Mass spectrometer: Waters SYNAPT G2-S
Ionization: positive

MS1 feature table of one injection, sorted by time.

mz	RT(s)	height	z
329.844	858	1.8e2	-
169.906	858	1.5e2	-
138.961	862	3.8e2	-
390.821	862	2.0e2	-
471.786	866	3.4e2	-
168.924	866	2.8e2	-
168.918	866	2.4e2	-
261.907	866	2.4e2	-
235.129	866	1.2e2	-
235.168	870	3.1e2	-
209.080	870	1.7e2	-
289.906	870	1.6e2	-
128.951	873	1.9e2	-
152.071	873	1.6e2	-
367.823	878	2.5e2	-
